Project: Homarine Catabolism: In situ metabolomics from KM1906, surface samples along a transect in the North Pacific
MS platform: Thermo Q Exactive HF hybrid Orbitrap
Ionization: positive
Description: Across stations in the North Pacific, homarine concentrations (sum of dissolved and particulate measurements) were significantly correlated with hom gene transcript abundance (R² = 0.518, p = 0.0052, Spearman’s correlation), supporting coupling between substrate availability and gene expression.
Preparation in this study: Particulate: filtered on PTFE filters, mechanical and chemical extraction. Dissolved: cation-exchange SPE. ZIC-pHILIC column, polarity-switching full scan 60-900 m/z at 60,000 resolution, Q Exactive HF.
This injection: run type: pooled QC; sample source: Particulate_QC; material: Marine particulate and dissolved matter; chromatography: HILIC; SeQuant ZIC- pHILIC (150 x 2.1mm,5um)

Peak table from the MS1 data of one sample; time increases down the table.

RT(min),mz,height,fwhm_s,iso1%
10.30,582.556,5.8e4,9,-
10.30,97.077,5.7e4,11,-
10.30,194.070,5.3e4,22,-
10.30,119.090,5.2e4,13,-
10.30,128.983,5.0e4,11,-
10.31,156.138,5.6e4,26,-
10.31,313.053,5.6e4,5,-
10.31,142.004,5.2e4,6,-
10.31,341.008,3.7e4,12,-
10.33,135.048,1.8e5,5,-
10.33,149.109,1.7e5,38,-
10.33,93.055,1.6e5,13,-
10.33,97.029,1.5e5,16,-
10.33,189.076,1.3e5,12,-
10.33,91.041,5.1e4,14,-
10.33,135.102,4.1e4,7,-
10.34,416.556,2.2e5,61,-
10.34,102.034,1.9e5,32,-
10.34,163.060,1.5e5,13,-
10.34,151.042,1.3e5,14,-
10.34,300.165,6.6e4,11,-
10.34,200.962,4.4e4,12,-
10.34,123.966,4.2e4,6,-
10.34,159.030,4.2e4,13,-
10.34,98.097,4.1e4,14,-
10.34,143.154,4.0e4,7,-
10.36,666.055,1.8e5,67,-
10.36,85.029,1.3e5,12,-
10.36,717.561,8.9e4,17,-
10.36,63.027,7.6e4,10,-
10.36,196.067,5.4e4,31,-
10.36,103.039,4.6e4,11,-
10.36,277.090,4.5e4,5,-
10.36,313.144,3.9e4,6,-
10.36,101.108,3.5e4,6,-
10.36,213.094,3.4e4,5,-
10.37,94.546,2.3e5,16,-
10.37,147.100,1.4e5,35,-
10.37,183.086,1.1e5,15,-
10.37,876.071,7.7e4,24,-
10.37,145.050,6.1e4,12,-
10.37,69.034,5.7e4,4,-
10.37,84.064,4.8e4,5,-
10.37,602.068,4.6e4,5,-
10.37,182.970,4.0e4,7,-
10.39,470.559,1.9e5,15,-
10.39,166.053,1.5e5,15,-
10.39,555.555,1.3e5,33,-
10.39,189.123,1.3e5,13,-
10.39,606.562,8.3e4,19,-
10.39,657.068,6.7e4,33,-
10.39,95.050,6.2e4,5,-
10.40,443.058,2.1e5,39,-
10.40,763.024,7.6e4,20,-
10.40,602.018,7.1e4,17,-
10.40,663.059,5.9e4,4,-
10.40,210.058,4.9e4,22,-
10.42,266.160,1.7e5,10,-
10.42,556.554,8.6e4,20,-
10.42,367.498,5.3e4,8,-
10.43,223.064,1.2e5,16,-
10.43,314.544,9.7e4,31,-
10.43,496.061,7.0e4,19,-
10.43,88.113,6.8e4,31,-
10.43,97.085,6.3e4,10,-
10.43,133.968,5.1e4,16,-
10.45,578.562,1.8e5,22,-
10.45,737.572,1.2e5,30,-
10.45,469.560,8.6e4,15,-
10.45,158.118,7.9e4,28,-
10.45,343.042,7.7e4,34,-
10.45,445.555,5.4e4,13,-
10.46,124.007,2.4e5,27,-
10.46,498.058,2.3e5,67,-
10.46,579.561,2.1e5,31,-
10.46,742.565,1.1e5,15,-
10.46,684.569,7.4e4,11,-
10.46,217.089,6.0e4,32,-
10.46,163.075,5.4e4,13,-
10.46,200.044,5.3e4,9,-
10.46,200.002,4.2e4,9,-
10.48,71.038,2.3e5,43,-
10.48,94.546,2.2e5,7,-
10.48,874.074,1.3e5,41,-
10.48,475.551,1.2e5,13,-
10.48,157.170,8.9e4,21,-
10.48,309.552,8.3e4,19,-
10.48,279.159,4.7e4,9,-
10.48,339.345,3.8e4,4,-
10.49,303.155,1.7e5,9,-
10.49,576.565,8.6e4,33,-
10.51,82.538,2.1e5,48,-
10.51,132.984,5.8e4,13,-
10.51,236.113,4.8e4,21,-
10.51,167.958,4.7e4,7,-
10.51,345.003,4.5e4,9,-
10.52,341.045,2.3e5,47,-
10.52,242.223,7.3e4,14,-
10.52,173.992,3.8e4,9,-
10.54,550.563,1.3e5,9,-
10.54,204.123,6.1e4,12,-
10.54,180.159,5.0e4,6,-
10.54,84.064,4.0e4,7,-
10.54,101.978,3.1e4,9,-
10.55,98.985,1.3e5,7,-
10.55,233.112,3.9e4,11,-
10.57,275.135,2.5e5,17,-
10.57,654.073,1.5e5,39,-
10.57,169.036,1.4e5,14,-
10.57,138.022,9.6e4,17,-
10.57,396.045,6.8e4,20,-
10.57,451.045,5.6e4,11,-
10.57,392.287,5.2e4,7,-
10.57,174.011,5.2e4,12,-
10.58,452.045,2.2e5,92,-
10.58,601.069,1.7e5,49,-
10.58,581.557,1.3e5,55,-
10.58,659.065,1.2e5,13,-
10.58,73.035,1.0e5,51,-
10.58,600.021,8.6e4,28,-
10.58,247.129,8.0e4,20,-
10.58,265.177,7.7e4,15,-
10.58,220.118,5.6e4,11,-
10.58,447.551,5.3e4,12,-
10.60,397.045,2.3e5,89,-
10.60,873.075,1.6e5,9,-
10.60,582.556,1.1e5,9,-
10.60,663.058,7.6e4,12,-
10.60,415.558,6.1e4,5,-
10.60,399.042,4.4e4,8,-
10.61,93.041,5.8e4,16,-
10.61,200.962,4.9e4,11,-
10.63,313.546,2.1e5,26,-
10.63,155.010,6.7e4,12,-
10.63,529.553,6.6e4,16,-
10.63,291.038,5.5e4,5,-
10.63,90.092,4.8e4,6,-
10.63,236.987,4.6e4,13,-
10.64,227.258,7.3e4,9,-
10.64,193.127,6.6e4,8,-
10.64,143.154,6.2e4,15,-
10.66,310.550,2.3e5,53,-
10.66,710.571,1.3e5,15,-
10.66,248.061,1.2e5,13,-
10.66,686.566,8.7e4,46,-
10.66,736.573,7.9e4,10,-
10.66,130.980,4.3e4,4,-
10.66,454.042,4.3e4,14,-
10.67,174.087,8.5e4,15,-
10.67,140.011,6.3e4,13,-
10.67,215.088,5.4e4,14,-
10.67,242.051,4.6e4,10,-
10.69,551.561,2.3e5,42,-
10.69,527.556,1.5e5,51,-
10.70,870.079,6.1e4,13,-
10.70,157.987,5.6e4,19,-
10.70,233.112,5.1e4,7,-
10.70,604.563,5.0e4,6,-
10.70,274.274,4.9e4,14,-
10.70,98.061,4.8e4,11,-
10.72,449.049,2.3e5,72,-
10.72,610.056,1.9e5,44,-
10.72,502.052,1.4e5,31,-
10.72,582.556,9.7e4,17,-
10.72,871.078,9.5e4,25,-
10.72,182.067,6.4e4,11,-
10.72,293.924,6.3e4,5,-
10.72,199.181,4.5e4,9,-
10.73,98.985,2.4e5,11,-
10.73,525.559,2.2e5,23,-
10.73,759.030,1.2e5,19,-
10.73,164.092,1.1e5,15,-
10.73,528.554,1.1e5,20,-
10.73,875.072,1.1e5,21,-
10.73,112.062,1.0e5,11,-
10.73,101.108,9.2e4,13,-
10.73,606.561,9.1e4,21,-
10.73,758.031,8.0e4,12,-
10.73,173.021,7.8e4,14,-
10.73,343.006,4.5e4,6,-
10.75,524.560,2.0e5,33,-
10.75,474.553,1.8e5,5,-
10.75,743.562,9.7e4,7,-
10.75,191.103,6.3e4,10,-
10.75,97.040,5.3e4,6,-
10.76,367.548,1.8e5,47,-
10.76,607.560,1.1e5,20,-
10.76,709.573,7.3e4,18,-
10.76,415.558,6.2e4,7,-
10.76,199.014,5.3e4,7,-
10.76,177.055,3.8e4,7,-
10.78,191.074,2.4e5,12,-
10.78,740.567,1.7e5,23,-
10.78,577.563,1.4e5,14,-
10.78,419.053,7.1e4,5,-
10.78,95.546,5.7e4,10,-
10.78,792.572,5.1e4,6,-
10.80,212.074,9.7e4,17,-
10.80,95.050,9.6e4,25,-
10.80,368.546,9.5e4,56,-
